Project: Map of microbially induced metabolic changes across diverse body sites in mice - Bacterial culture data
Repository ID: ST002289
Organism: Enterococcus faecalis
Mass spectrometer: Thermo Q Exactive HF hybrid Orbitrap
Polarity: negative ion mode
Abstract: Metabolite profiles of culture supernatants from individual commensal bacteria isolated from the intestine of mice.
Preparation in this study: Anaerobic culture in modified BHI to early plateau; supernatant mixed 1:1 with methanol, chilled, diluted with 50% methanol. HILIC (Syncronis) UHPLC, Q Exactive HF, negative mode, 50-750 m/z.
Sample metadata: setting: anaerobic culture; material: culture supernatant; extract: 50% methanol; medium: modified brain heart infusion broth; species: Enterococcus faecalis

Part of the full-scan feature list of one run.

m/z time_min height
303.095 7.39 1.7e4
303.166 7.39 1.3e4
397.975 7.39 1.1e4
387.113 7.40 7.6e4
279.134 7.40 7.4e4
255.131 7.40 6.0e4
388.182 7.40 2.4e4
228.084 7.40 2.3e4
289.955 7.40 1.7e4
257.161 7.40 1.6e4
432.244 7.40 1.3e4
386.239 7.40 1.2e4
287.955 7.40 1.1e4
347.121 7.40 1.1e4
383.121 7.41 9.0e4
384.027 7.41 6.1e4
332.014 7.41 5.7e4
465.171 7.41 5.1e4
202.048 7.41 2.5e4
238.024 7.41 2.4e4
270.035 7.41 2.2e4
400.001 7.41 2.0e4
452.014 7.41 1.7e4
156.063 7.41 1.7e4
533.158 7.41 1.5e4
451.108 7.41 1.3e4
397.068 7.41 1.2e4
119.976 7.41 1.2e4
325.995 7.42 5.2e4
399.094 7.42 3.2e4
161.045 7.42 2.7e4
153.031 7.42 2.1e4
142.981 7.42 1.6e4
388.147 7.42 1.5e4
103.003 7.42 1.3e4
194.891 7.42 1.3e4
347.977 7.42 1.2e4
306.011 7.42 1.2e4
286.956 7.42 1.1e4
320.160 7.44 1.1e5
135.970 7.44 4.4e4
140.985 7.44 1.7e4
560.273 7.44 1.6e4
341.107 7.45 3.6e4
398.189 7.46 3.0e4
350.170 7.46 2.2e4
184.072 7.46 2.0e4
401.239 7.46 1.2e4
215.055 7.46 1.1e4
121.913 7.48 2.2e4
297.144 7.48 1.6e4
366.105 7.48 1.2e4
545.280 7.48 1.1e4
213.123 7.49 2.9e4
134.865 7.50 5.2e4
153.031 7.50 3.1e4
387.223 7.50 2.0e4
84.009 7.50 1.5e4
369.224 7.50 1.2e4
265.118 7.51 8.1e4
180.878 7.51 4.3e4
98.972 7.51 3.6e4
90.009 7.51 1.1e4
132.012 7.51 1.1e4
401.128 7.53 9.9e4
201.037 7.53 1.4e4
373.004 7.54 7.0e4
245.095 7.54 3.2e4
111.020 7.54 3.1e4
394.985 7.54 1.2e4
144.977 7.54 1.1e4
284.098 7.55 4.4e4
372.212 7.55 4.0e4
235.108 7.55 3.1e4
304.132 7.55 1.4e4
166.054 7.56 8.4e4
749.348 7.56 3.6e4
585.302 7.56 1.1e4
274.176 7.58 1.0e5
291.145 7.58 6.2e4
337.150 7.58 4.9e4
396.031 7.58 1.8e4
298.176 7.58 1.3e4
457.265 7.58 1.1e4
84.990 7.59 5.0e4
112.963 7.60 6.2e4
193.072 7.60 4.0e4
120.012 7.60 3.6e4
187.999 7.60 2.8e4
68.014 7.60 1.1e4
561.276 7.60 1.1e4
588.895 7.61 1.1e4
384.934 7.63 7.5e4
452.921 7.63 3.9e4
278.074 7.63 2.8e4
400.907 7.63 2.4e4
520.908 7.63 2.2e4
240.098 7.63 2.0e4
468.894 7.63 1.7e4
429.233 7.63 1.2e4
488.059 7.63 1.2e4
536.882 7.63 1.1e4
265.118 7.64 3.8e4
113.007 7.64 1.7e4
409.244 7.64 1.6e4
112.993 7.64 1.2e4
470.223 7.64 1.2e4
272.160 7.65 6.9e4
628.261 7.65 4.0e4
621.215 7.65 1.3e4
352.147 7.65 1.2e4
516.247 7.67 7.3e4
113.007 7.67 6.6e4
182.043 7.67 2.5e4
586.285 7.67 1.8e4
343.197 7.67 1.2e4
112.977 7.67 1.2e4
112.993 7.67 1.2e4
114.055 7.68 3.8e4
184.072 7.68 2.6e4
350.170 7.68 1.2e4
553.228 7.69 7.3e4
112.963 7.69 6.5e4
401.239 7.69 2.2e4
745.321 7.69 1.4e4
629.328 7.69 1.3e4
357.213 7.70 4.0e4
226.130 7.70 3.9e4
286.092 7.70 3.3e4
302.171 7.70 2.3e4
401.128 7.72 4.4e4
657.323 7.72 3.7e4
274.118 7.72 3.2e4
323.082 7.72 3.0e4
344.181 7.72 2.7e4
271.069 7.72 1.1e4
284.160 7.74 7.8e4
156.077 7.74 5.7e4
113.008 7.74 5.5e4
219.080 7.74 3.4e4
415.197 7.74 3.1e4
473.205 7.74 2.9e4
359.132 7.74 1.7e4
289.079 7.75 3.8e4
461.271 7.75 3.7e4
470.187 7.75 3.6e4
328.186 7.75 3.1e4
157.870 7.75 2.4e4
447.223 7.75 2.0e4
237.098 7.75 1.7e4
353.092 7.75 1.3e4
363.187 7.77 4.4e4
113.007 7.77 4.3e4
228.098 7.77 4.1e4
309.132 7.77 3.4e4
523.213 7.77 3.0e4
401.067 7.77 2.9e4
243.145 7.77 2.6e4
358.172 7.77 2.4e4
332.138 7.77 2.2e4
312.116 7.77 2.1e4
193.072 7.77 2.0e4
505.297 7.77 1.3e4
470.260 7.77 1.1e4
277.118 7.78 8.3e4
511.286 7.78 1.5e4
345.105 7.78 1.4e4
363.177 7.79 2.7e4
249.807 7.79 1.7e4
258.145 7.80 7.6e4
358.197 7.80 7.4e4
251.102 7.80 6.3e4
113.007 7.80 3.9e4
272.160 7.80 3.2e4
380.181 7.80 1.1e4
326.132 7.80 1.1e4
409.182 7.80 1.1e4
331.106 7.82 1.1e5
387.113 7.82 4.7e4
112.963 7.82 4.1e4
373.207 7.82 2.5e4
615.312 7.82 2.2e4
511.215 7.82 1.9e4
341.107 7.82 1.8e4
398.203 7.82 1.4e4
285.105 7.83 1.1e5
357.213 7.83 3.4e4
173.092 7.83 2.2e4
278.113 7.83 2.2e4
371.228 7.83 1.9e4
304.129 7.83 1.7e4
353.093 7.83 1.3e4
299.121 7.84 8.6e4
215.103 7.84 3.0e4
383.228 7.84 2.2e4
287.067 7.84 2.2e4
384.173 7.84 1.9e4
271.069 7.84 1.1e4
323.082 7.85 2.1e4
247.809 7.87 5.8e4
279.097 7.88 3.4e4
180.878 7.88 2.9e4
249.807 7.88 2.6e4
178.880 7.89 7.0e4
317.181 7.89 1.7e4
523.236 7.89 1.6e4
415.218 7.89 1.4e4
277.118 7.89 1.2e4
336.155 7.91 2.0e4
315.166 7.91 1.7e4
226.799 7.91 1.5e4
316.132 7.91 1.2e4
249.090 7.92 8.7e4
157.870 7.92 7.9e4
643.310 7.92 5.8e4
159.869 7.92 3.8e4
112.963 7.92 3.3e4
121.913 7.92 2.2e4
152.995 7.92 1.9e4
259.129 7.92 1.4e4
387.223 7.92 1.2e4
439.218 7.92 1.1e4
292.129 7.93 2.6e4
356.181 7.93 1.9e4
730.373 7.93 1.8e4
486.255 7.93 1.7e4
454.265 7.93 1.2e4
512.270 7.94 6.7e4
293.113 7.96 6.8e4
346.142 7.96 2.9e4
226.801 7.96 2.4e4
343.197 7.96 2.3e4
644.339 7.96 1.1e4
132.867 7.97 9.6e4
270.145 7.97 8.3e4
224.802 7.97 7.9e4
134.864 7.97 6.2e4
260.103 7.97 2.8e4
136.862 7.97 2.5e4
326.132 7.97 1.5e4
370.158 7.97 1.2e4
576.232 7.97 1.2e4
338.132 7.97 1.1e4
331.107 7.98 1.1e5
400.218 7.98 1.1e5
687.417 7.98 6.4e4
134.865 7.98 4.4e4
468.280 7.98 3.5e4
206.102 7.98 3.3e4
212.114 7.98 2.4e4
319.090 7.98 1.7e4
320.127 7.98 1.4e4
626.313 7.99 6.1e4
314.171 7.99 5.7e4
129.103 7.99 2.0e4
303.166 7.99 1.5e4
309.067 7.99 1.3e4
349.171 7.99 1.3e4
672.334 7.99 1.3e4
313.100 7.99 1.1e4
602.281 8.01 8.6e4
314.132 8.01 4.0e4
344.181 8.01 3.9e4
672.234 8.01 2.5e4
322.139 8.01 1.9e4
408.080 8.01 1.7e4
400.168 8.01 1.4e4
284.160 8.02 3.4e4
413.239 8.02 1.8e4
322.012 8.02 1.3e4
230.063 8.03 1.0e5
343.197 8.03 6.1e4
230.113 8.03 5.8e4
229.079 8.03 5.7e4
357.213 8.03 4.1e4
254.025 8.03 3.9e4
158.043 8.03 3.0e4
290.113 8.03 2.7e4
202.011 8.03 2.4e4
728.342 8.03 2.3e4
72.009 8.03 2.1e4
225.048 8.03 1.9e4
256.140 8.03 1.2e4
119.047 8.03 1.2e4
205.064 8.04 1.0e5
330.165 8.04 1.0e5
302.171 8.04 9.3e4
327.116 8.04 7.5e4
385.207 8.04 6.8e4
156.027 8.04 6.5e4
271.090 8.04 6.2e4
281.113 8.04 6.1e4
630.297 8.04 5.3e4
193.072 8.04 4.9e4
84.990 8.04 3.9e4
315.166 8.04 3.2e4
342.140 8.04 2.6e4
341.181 8.04 2.4e4
349.098 8.04 1.8e4
331.140 8.04 1.5e4
273.051 8.04 1.4e4
281.110 8.04 1.3e4
233.969 8.04 1.3e4
142.981 8.04 1.2e4
522.291 8.04 1.2e4
718.373 8.06 4.8e4
358.158 8.06 2.6e4
290.087 8.06 2.2e4
265.093 8.06 2.1e4
484.275 8.06 1.7e4
286.077 8.06 1.5e4
476.150 8.06 1.3e4
617.274 8.06 1.2e4
472.239 8.07 7.5e4
548.245 8.07 3.6e4
278.113 8.07 3.0e4
544.242 8.07 1.9e4
329.132 8.07 1.4e4
250.093 8.08 9.5e4
235.075 8.08 7.8e4
262.085 8.08 2.8e4
360.176 8.08 2.2e4
427.218 8.08 1.4e4
508.237 8.08 1.3e4
208.082 8.08 1.1e4
316.150 8.09 7.3e4
157.872 8.09 3.9e4
454.265 8.09 3.4e4
439.218 8.09 3.1e4
253.079 8.09 2.2e4
264.109 8.11 1.0e5
387.113 8.11 5.3e4
369.213 8.11 4.4e4
301.150 8.11 4.3e4
241.079 8.11 3.4e4
386.153 8.11 3.0e4
349.160 8.11 2.0e4
302.134 8.11 1.7e4
417.234 8.11 1.6e4
356.142 8.11 1.4e4
292.139 8.11 1.3e4
688.326 8.11 1.2e4
459.244 8.11 1.1e4
327.166 8.11 1.1e4
473.223 8.12 1.7e4
320.127 8.12 1.3e4
237.087 8.13 9.4e4
198.049 8.13 5.1e4
174.076 8.13 5.0e4
277.085 8.13 3.0e4
359.192 8.13 2.4e4
308.124 8.13 2.1e4
360.187 8.15 5.8e4
505.195 8.15 5.7e4
293.113 8.15 5.5e4
406.192 8.15 3.8e4
435.198 8.15 3.7e4
326.132 8.15 3.6e4
242.125 8.15 2.3e4
416.213 8.15 2.2e4
704.357 8.15 1.8e4
403.164 8.15 1.7e4
191.049 8.15 1.4e4
475.221 8.15 1.3e4
403.218 8.15 1.3e4
312.116 8.16 6.8e4
187.108 8.16 6.3e4
346.160 8.16 5.7e4
267.097 8.16 4.3e4
373.171 8.16 4.2e4
309.108 8.16 3.9e4
642.287 8.16 2.2e4
364.147 8.16 1.7e4
486.233 8.16 1.2e4
306.111 8.16 1.1e4
551.318 8.16 1.1e4
575.302 8.17 1.0e5
316.150 8.18 8.1e4
329.182 8.18 6.7e4
306.093 8.18 6.0e4
172.022 8.18 5.6e4
545.234 8.18 3.2e4
74.024 8.18 2.7e4
421.181 8.18 2.0e4
348.122 8.18 2.0e4
457.228 8.18 1.9e4
313.139 8.18 1.6e4
248.904 8.18 1.3e4
114.019 8.20 6.9e4
187.072 8.20 3.3e4
267.020 8.20 1.2e4
95.025 8.20 1.1e4
366.213 8.20 1.1e4
315.166 8.21 9.9e4
145.061 8.21 6.2e4
355.197 8.21 4.4e4
230.114 8.21 3.5e4
575.336 8.21 3.4e4
374.155 8.21 3.1e4
375.187 8.21 2.5e4
